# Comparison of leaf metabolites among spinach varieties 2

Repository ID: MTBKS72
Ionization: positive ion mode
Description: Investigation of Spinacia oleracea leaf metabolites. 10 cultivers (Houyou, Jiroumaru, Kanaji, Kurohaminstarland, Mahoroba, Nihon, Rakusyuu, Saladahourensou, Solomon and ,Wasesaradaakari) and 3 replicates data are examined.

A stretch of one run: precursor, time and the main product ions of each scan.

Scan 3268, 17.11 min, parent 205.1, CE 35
m/z,intensidad
188.1,999

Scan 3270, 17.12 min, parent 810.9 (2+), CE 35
m/z,intensidad
1221.5,144
1165.6,216
1164.5,306
1065.4,109
801.7,91
793.2,139
788.1,292
737.1,855
736.4,999
722.6,168
681.0,122
680.1,836
666.5,125
665.8,165

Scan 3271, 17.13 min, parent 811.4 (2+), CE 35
m/z,intensidad
1222.6,51
1166.6,56
1165.6,148
1164.5,85
1066.5,53
802.1,85
794.1,64
788.5,280
737.5,221
736.7,999
722.7,116
680.6,361
679.9,218
666.2,139

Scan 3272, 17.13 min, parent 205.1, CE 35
m/z,intensidad
188.0,999

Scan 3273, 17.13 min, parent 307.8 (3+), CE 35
m/z,intensidad
425.9,120
411.9,999
347.4,32
298.6,81

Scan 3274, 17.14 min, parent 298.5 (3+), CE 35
m/z,intensidad
426.4,64
425.7,167
411.9,999
397.9,40
347.4,120
289.3,178
282.7,120
273.3,83

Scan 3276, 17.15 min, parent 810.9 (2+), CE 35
m/z,intensidad
1221.6,53
1165.5,103
1164.5,160
1065.4,76
995.6,36
994.5,34
793.2,97
788.1,183
736.7,999
728.2,39
722.6,145
681.0,59
680.1,416
666.1,137

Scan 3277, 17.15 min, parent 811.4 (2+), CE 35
m/z,intensidad
1222.6,81
1165.6,194
1164.5,93
1066.5,77
793.6,105
789.1,74
788.4,188
737.5,322
736.8,999
728.2,56
722.8,150
680.5,601
679.8,125
666.2,136

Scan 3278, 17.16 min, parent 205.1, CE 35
m/z,intensidad
188.1,999

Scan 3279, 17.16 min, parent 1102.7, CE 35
m/z,intensidad
1084.6,365
1083.7,180
1044.5,203
1043.5,94
892.4,153
666.4,770
665.3,999
648.3,292
647.3,289
608.3,85
607.4,116
486.4,203
485.4,189
339.2,81

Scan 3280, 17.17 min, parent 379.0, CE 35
m/z,intensidad
311.0,999
310.0,315

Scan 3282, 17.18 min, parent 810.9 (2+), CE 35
m/z,intensidad
1221.6,69
1165.6,109
1164.6,139
1065.4,65
801.7,59
793.4,44
788.1,210
737.6,90
736.6,999
722.7,123
681.0,43
680.1,490
666.6,97
665.8,61

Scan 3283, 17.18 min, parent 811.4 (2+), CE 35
m/z,intensidad
1222.6,56
1221.6,65
1165.5,125
1164.5,143
1065.5,54
801.7,68
793.2,62
788.1,160
737.5,171
736.6,999
722.7,131
680.5,314
679.8,177
666.1,90

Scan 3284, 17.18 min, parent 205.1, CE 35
m/z,intensidad
188.1,999

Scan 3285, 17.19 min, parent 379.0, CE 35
m/z,intensidad
311.0,999
310.1,320

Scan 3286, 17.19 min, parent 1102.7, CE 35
m/z,intensidad
1084.6,538
1044.5,286
971.4,84
893.4,81
892.4,157
666.3,999
665.3,772
648.3,311
647.2,143
608.4,128
607.4,87
487.4,80
486.3,211
485.3,178

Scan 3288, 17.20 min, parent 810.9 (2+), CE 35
m/z,intensidad
1221.5,152
1165.6,185
1164.6,362
1065.5,169
801.7,118
793.2,120
788.1,297
737.0,898
736.3,999
727.7,78
722.6,289
680.9,126
680.1,993
666.0,262

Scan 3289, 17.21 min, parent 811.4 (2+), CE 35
m/z,intensidad
1165.6,138
1164.5,140
1066.5,68
1065.5,63
802.2,54
793.3,54
789.0,67
788.2,184
737.5,267
736.7,999
723.1,78
681.0,125
680.2,473
666.2,107

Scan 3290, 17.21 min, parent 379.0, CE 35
m/z,intensidad
311.0,999
310.0,298

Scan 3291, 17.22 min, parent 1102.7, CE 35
m/z,intensidad
1084.7,384
1084.0,158
1044.6,240
989.5,82
971.6,86
892.7,79
666.3,999
665.3,627
648.4,228
647.3,220
608.4,107
607.3,72
486.3,182
485.3,149

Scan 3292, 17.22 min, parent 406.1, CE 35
m/z,intensidad
388.7,106
353.1,975
352.5,124
335.0,194
332.8,40
317.2,42
266.0,137
249.1,999
248.0,129
231.1,204
207.1,924
189.1,435
165.0,367
133.0,45

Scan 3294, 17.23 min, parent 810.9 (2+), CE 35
m/z,intensidad
1221.6,55
1165.6,96
1164.5,138
1065.5,69
994.4,37
793.5,52
788.1,197
737.5,114
736.6,999
727.7,48
722.7,106
680.9,59
680.1,484
666.1,93

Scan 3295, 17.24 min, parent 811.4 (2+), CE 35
m/z,intensidad
1222.6,68
1221.5,80
1165.5,150
1164.5,244
1065.5,110
801.8,101
793.5,153
788.1,304
737.0,999
736.3,795
722.7,171
681.0,151
680.1,708
666.2,174

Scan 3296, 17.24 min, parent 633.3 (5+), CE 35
m/z,intensidad
746.5,999
745.7,178
742.3,214
739.3,114
738.1,127
730.5,127
718.1,691
717.5,257
713.6,234
623.1,113
621.1,302
610.8,172
597.5,509
574.8,115

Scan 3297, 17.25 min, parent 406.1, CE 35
m/z,intensidad
388.8,78
371.0,46
353.0,999
335.0,189
332.7,49
317.0,53
266.1,146
249.2,777
248.1,138
231.2,223
207.1,882
189.0,376
165.1,343
133.1,45

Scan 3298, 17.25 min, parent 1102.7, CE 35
m/z,intensidad
1084.7,477
1083.8,166
1044.5,245
1043.7,119
892.5,129
666.3,999
665.3,992
648.3,279
647.3,260
608.3,112
607.3,108
486.3,207
485.4,236
339.3,108

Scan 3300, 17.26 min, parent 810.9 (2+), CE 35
m/z,intensidad
1221.6,74
1165.6,103
1164.6,186
1066.4,50
1065.4,72
801.7,47
793.2,89
788.1,204
737.4,76
736.6,999
727.8,48
722.7,103
680.1,457
666.2,135

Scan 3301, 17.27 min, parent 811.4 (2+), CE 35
m/z,intensidad
1165.5,177
1164.6,195
1066.6,80
1065.6,89
794.1,81
788.7,268
787.9,84
737.1,999
736.3,666
722.7,196
681.0,133
680.1,621
666.6,109
665.8,91

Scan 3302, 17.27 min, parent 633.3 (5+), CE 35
m/z,intensidad
746.5,996
745.3,145
742.2,207
718.0,999
713.9,121
713.2,113
623.0,114
621.1,168
614.4,122
610.7,184
607.2,108
599.6,129
597.5,461
593.8,168

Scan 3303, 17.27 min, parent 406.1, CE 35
m/z,intensidad
388.9,70
353.0,999
341.7,51
335.1,174
332.6,90
317.1,63
266.1,134
249.1,871
248.1,125
231.2,204
207.1,829
189.0,300
165.1,316
133.1,50

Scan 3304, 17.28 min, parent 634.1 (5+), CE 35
m/z,intensidad
763.2,178
746.9,999
746.2,374
745.2,188
742.3,134
718.5,289
717.9,729
713.5,213
623.2,287
621.2,446
619.6,119
614.3,105
610.7,144
597.5,640

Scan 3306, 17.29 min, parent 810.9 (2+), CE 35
m/z,intensidad
1221.6,95
1165.6,117
1164.6,244
994.4,87
793.2,99
788.5,185
787.9,226
737.0,798
736.3,999
727.7,82
722.6,190
680.5,435
679.8,496
666.1,247

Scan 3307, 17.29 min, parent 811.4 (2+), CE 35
m/z,intensidad
1165.6,157
1164.6,196
1065.5,97
802.2,81
793.6,121
789.0,68
788.1,230
737.0,999
736.4,652
723.1,136
722.4,67
681.0,108
680.2,645
666.5,120

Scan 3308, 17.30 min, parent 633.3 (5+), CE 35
m/z,intensidad
763.3,72
746.5,999
745.5,90
742.5,81
717.9,597
713.7,120
621.0,173
619.5,80
615.9,75
611.0,184
607.0,84
603.3,74
597.6,303
594.1,104

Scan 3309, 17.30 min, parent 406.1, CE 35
m/z,intensidad
388.9,63
353.1,999
341.7,65
335.1,187
332.7,156
316.9,54
266.1,123
249.1,806
248.1,125
231.1,228
207.2,903
189.1,338
165.1,337
133.1,68

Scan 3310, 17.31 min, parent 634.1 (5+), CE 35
m/z,intensidad
749.2,161
746.8,999
746.2,403
745.5,130
718.3,740
717.6,235
713.4,143
622.9,129
621.0,229
607.2,221
603.4,134
598.0,295
597.4,505
594.1,168

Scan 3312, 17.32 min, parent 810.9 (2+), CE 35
m/z,intensidad
1221.7,71
1165.6,78
1164.5,176
1066.6,36
1065.6,68
793.1,63
788.6,86
787.9,90
737.4,111
736.6,999
727.7,57
722.7,110
680.1,475
666.1,128

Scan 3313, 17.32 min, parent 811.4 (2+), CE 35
m/z,intensidad
1222.6,57
1165.6,137
1164.6,161
1066.6,56
1065.6,67
801.8,95
793.6,93
788.2,199
737.5,259
736.7,999
722.8,112
680.9,89
680.2,492
666.2,152

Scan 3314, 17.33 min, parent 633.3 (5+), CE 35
m/z,intensidad
749.1,99
746.6,999
745.2,112
742.5,121
726.5,88
718.7,94
717.9,590
713.4,116
621.1,225
619.7,89
617.6,77
597.6,482
593.9,168
574.6,96

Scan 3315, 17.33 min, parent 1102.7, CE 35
m/z,intensidad
1084.6,523
1044.3,285
989.3,75
893.5,99
892.5,120
666.3,999
665.3,949
648.4,336
647.3,244
608.3,63
607.4,146
486.3,243
485.3,158
339.3,87

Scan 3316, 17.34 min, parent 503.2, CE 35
m/z,intensidad
485.2,999
322.3,116
283.2,99

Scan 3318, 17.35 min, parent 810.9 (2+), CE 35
m/z,intensidad
1221.6,80
1165.6,115
1164.5,226
1065.6,74
801.6,82
793.6,89
788.1,213
737.0,535
736.3,999
722.5,161
680.9,66
680.1,674
666.5,100
665.9,121

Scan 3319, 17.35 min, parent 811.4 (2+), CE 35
m/z,intensidad
1222.6,53
1165.5,153
1164.5,130
1065.4,53
802.0,61
793.3,56
788.6,149
787.9,52
737.5,288
736.7,999
722.7,138
680.6,422
679.8,232
666.2,123

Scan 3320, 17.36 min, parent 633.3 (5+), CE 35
m/z,intensidad
770.1,93
763.3,99
746.5,999
741.7,117
730.6,103
720.8,89
718.0,669
623.2,107
621.1,266
614.1,87
610.8,114
597.4,429
593.8,111
581.4,96

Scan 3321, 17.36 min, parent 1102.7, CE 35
m/z,intensidad
1084.7,386
1083.7,125
1044.5,193
971.5,70
970.4,67
892.5,93
666.3,761
665.3,999
648.3,190
647.3,334
608.3,77
607.3,96
486.3,178
485.3,179

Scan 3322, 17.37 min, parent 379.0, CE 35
m/z,intensidad
311.0,999
310.1,389

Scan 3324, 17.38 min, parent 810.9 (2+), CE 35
m/z,intensidad
1221.6,118
1165.5,139
1164.5,248
1065.5,150
994.5,78
793.1,118
788.1,282
737.0,772
736.3,999
727.8,70
722.7,193
680.1,801
666.6,127
665.9,118

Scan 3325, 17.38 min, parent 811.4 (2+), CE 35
m/z,intensidad
1222.7,49
1221.6,52
1165.5,127
1164.5,118
1065.5,67
793.5,107
789.0,66
788.2,157
737.5,205
736.7,999
722.8,118
681.1,107
680.1,446
666.1,110

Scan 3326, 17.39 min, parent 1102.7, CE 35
m/z,intensidad
1084.7,471
1083.7,160
1044.6,216
971.5,127
893.3,90
892.4,146
666.3,999
665.3,874
648.3,322
647.3,333
607.3,99
504.4,101
486.4,217
485.4,230

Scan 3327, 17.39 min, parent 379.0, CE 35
m/z,intensidad
311.0,999
310.0,313

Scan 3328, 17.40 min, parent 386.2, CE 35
m/z,intensidad
377.4,96
368.7,635
367.7,81
366.7,42
340.0,43
295.0,999
294.4,159
258.8,379
241.1,46
237.0,190
236.3,99
206.7,72
132.8,68
114.9,94

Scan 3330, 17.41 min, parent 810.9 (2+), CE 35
m/z,intensidad
1221.6,79
1165.5,123
1164.5,175
1065.4,79
793.1,90
788.6,109
787.8,94
737.4,76
736.6,999
728.0,61
723.1,52
722.4,60
680.1,415
666.2,117

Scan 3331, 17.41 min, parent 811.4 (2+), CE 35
m/z,intensidad
1222.5,67
1165.6,195
1164.5,93
1066.6,84
802.1,64
793.7,150
789.1,58
788.3,210
737.6,271
736.8,999
722.8,107
680.9,141
680.2,546
666.4,163

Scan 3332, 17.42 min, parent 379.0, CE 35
m/z,intensidad
311.0,999
310.1,397

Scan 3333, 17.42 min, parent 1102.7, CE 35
m/z,intensidad
1084.5,445
1083.5,134
1044.5,266
1043.4,79
892.3,94
666.4,945
665.2,999
648.4,205
647.4,300
608.4,71
607.3,135
486.3,179
485.3,191
339.1,83

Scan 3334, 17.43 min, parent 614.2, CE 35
m/z,intensidad
597.0,999
595.9,887
592.8,327
584.7,300
581.6,671
578.4,317
575.3,478
558.6,406
530.9,653
451.5,545
450.2,551
431.5,325
399.7,470
360.0,343

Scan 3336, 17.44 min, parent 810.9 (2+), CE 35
m/z,intensidad
1221.6,73
1165.6,88
1164.5,162
1065.5,68
801.7,49
793.3,78
788.1,127
737.5,132
736.6,999
728.0,83
722.7,108
680.5,208
679.9,267
666.0,135

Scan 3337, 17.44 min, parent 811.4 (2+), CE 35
m/z,intensidad
1221.5,58
1165.5,115
1164.5,143
1065.5,68
793.2,53
788.6,136
787.8,67
737.5,142
736.7,999
722.7,126
681.0,84
680.4,240
679.8,209
666.2,110

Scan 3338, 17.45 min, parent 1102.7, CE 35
m/z,intensidad
1084.7,372
1084.1,123
1044.6,216
893.4,89
892.4,150
666.4,999
665.3,899
648.4,269
647.4,221
607.4,121
504.3,76
486.3,250
485.3,188
339.2,90

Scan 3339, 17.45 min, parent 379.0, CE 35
m/z,intensidad
311.0,999
310.0,293
